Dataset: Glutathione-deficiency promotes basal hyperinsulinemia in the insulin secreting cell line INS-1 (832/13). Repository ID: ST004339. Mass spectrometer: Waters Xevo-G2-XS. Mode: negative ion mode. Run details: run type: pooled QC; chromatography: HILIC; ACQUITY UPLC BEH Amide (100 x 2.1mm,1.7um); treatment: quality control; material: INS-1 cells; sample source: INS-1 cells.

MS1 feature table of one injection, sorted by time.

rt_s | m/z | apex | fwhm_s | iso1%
298 | 505.079 | 1.4e4 | 3 | -
298 | 587.080 | 1.0e4 | 2 | -
298 | 917.085 | 2.9e4 | 2 | 22
298 | 835.077 | 2.5e4 | 2 | 20
298 | 753.072 | 1.7e4 | 2 | 22
298 | 263.013 | 1.1e4 | 3 | -
298 | 669.089 | 7.9e3 | 2 | -
298 | 412.999 | 7.8e3 | 6 | -
298 | 671.068 | 7.7e3 | 2 | -
298 | 1071.196 | 7.3e3 | 2 | 38
298 | 331.001 | 6.3e3 | 3 | -
298 | 198.073 | 6.0e3 | 3 | -
298 | 456.143 | 5.7e3 | 3 | -
298 | 999.084 | 2.6e4 | 2 | 28
298 | 1081.086 | 2.4e4 | 2 | 28
298 | 141.291 | 9.3e3 | 3 | -
298 | 495.003 | 9.0e3 | 8 | -
298 | 1062.943 | 6.9e3 | 3 | -
298 | 478.974 | 6.4e3 | 5 | -
298 | 246.981 | 5.8e3 | 3 | -
299 | 560.977 | 3.0e4 | 4 | 11
299 | 1076.961 | 2.0e4 | 3 | -
299 | 1163.092 | 1.9e4 | 2 | 35
299 | 628.965 | 1.6e4 | 4 | 13
299 | 994.959 | 1.3e4 | 3 | 27
299 | 926.969 | 1.1e4 | 4 | 27
299 | 263.010 | 1.0e4 | 3 | -
299 | 577.005 | 1.0e4 | 9 | -
299 | 860.972 | 9.5e3 | 3 | -
299 | 778.959 | 8.8e3 | 6 | -
299 | 112.984 | 7.4e3 | 17 | -
299 | 396.971 | 6.0e3 | 5 | -
299 | 873.988 | 5.6e3 | 4 | -
299 | 832.984 | 5.6e3 | 3 | -
299 | 912.964 | 5.6e3 | 5 | -
299 | 642.981 | 7.4e4 | 5 | 13
299 | 975.123 | 5.2e4 | 4 | 28
299 | 874.977 | 4.1e4 | 7 | 19
299 | 792.974 | 3.5e4 | 7 | 18
299 | 710.969 | 2.9e4 | 4 | 16
299 | 1057.127 | 2.8e4 | 4 | 31
299 | 1008.974 | 2.1e4 | 4 | 27
299 | 59.014 | 2.1e4 | 21 | -
299 | 1158.965 | 2.1e4 | 4 | 30
299 | 194.989 | 1.3e4 | 3 | -
299 | 942.974 | 1.1e4 | 5 | -
299 | 1024.976 | 1.1e4 | 7 | -
299 | 808.989 | 8.4e3 | 10 | -
299 | 1144.952 | 7.5e3 | 3 | -
299 | 1188.977 | 6.2e3 | 11 | -
299 | 696.955 | 6.1e3 | 6 | -
299 | 996.988 | 5.9e3 | 9 | -
299 | 914.988 | 5.7e3 | 3 | -
299 | 956.982 | 4.1e4 | 8 | 20
299 | 1172.981 | 2.9e4 | 6 | 27
299 | 1139.134 | 2.0e4 | 5 | 35
299 | 575.997 | 1.1e4 | 11 | -
300 | 276.991 | 7.6e4 | 13 | -
300 | 1120.989 | 3.1e4 | 15 | 27
300 | 1090.981 | 2.9e4 | 7 | 28
300 | 1106.972 | 7.6e3 | 4 | -
300 | 373.359 | 5.5e3 | 7 | -
300 | 373.205 | 4.1e4 | 8 | -
300 | 1038.985 | 3.7e4 | 9 | 24
300 | 591.019 | 2.5e4 | 3 | 18
300 | 958.981 | 5.8e3 | 15 | -
301 | 890.997 | 9.4e3 | 11 | -
301 | 362.982 | 5.5e3 | 9 | -
301 | 374.013 | 8.5e4 | 19 | -
301 | 194.988 | 1.1e4 | 11 | -
301 | 1168.992 | 9.4e3 | 17 | 39
301 | 128.003 | 5.5e3 | 22 | -
301 | 905.014 | 2.1e4 | 9 | -
301 | 823.004 | 1.6e4 | 7 | -
301 | 1083.013 | 1.3e4 | 3 | -
301 | 972.999 | 1.1e4 | 8 | -
301 | 690.990 | 1.0e4 | 13 | -
301 | 1121.991 | 7.4e3 | 15 | -
302 | 854.996 | 1.3e4 | 10 | 23
302 | 772.993 | 1.1e4 | 9 | -
302 | 1004.984 | 7.2e3 | 16 | 37
302 | 619.141 | 6.8e3 | 3 | -
302 | 853.025 | 5.6e3 | 3 | -
302 | 862.006 | 5.6e3 | 3 | -
302 | 1002.002 | 5.6e3 | 4 | -
302 | 1108.017 | 5.5e3 | 2 | -
302 | 455.232 | 3.9e4 | 10 | -
302 | 388.391 | 2.0e4 | 15 | -
302 | 616.016 | 6.9e3 | 3 | -
302 | 957.982 | 6.6e3 | 4 | -
302 | 1184.015 | 6.2e3 | 7 | -
302 | 388.226 | 4.7e4 | 17 | -
302 | 375.016 | 1.8e4 | 19 | -
302 | 306.202 | 1.6e4 | 17 | -
303 | 973.008 | 1.0e4 | 9 | -
303 | 1069.023 | 2.6e4 | 6 | -
303 | 608.986 | 9.1e3 | 19 | -
303 | 944.006 | 6.5e3 | 5 | -
303 | 526.985 | 6.4e3 | 19 | -
303 | 922.981 | 5.6e3 | 6 | -
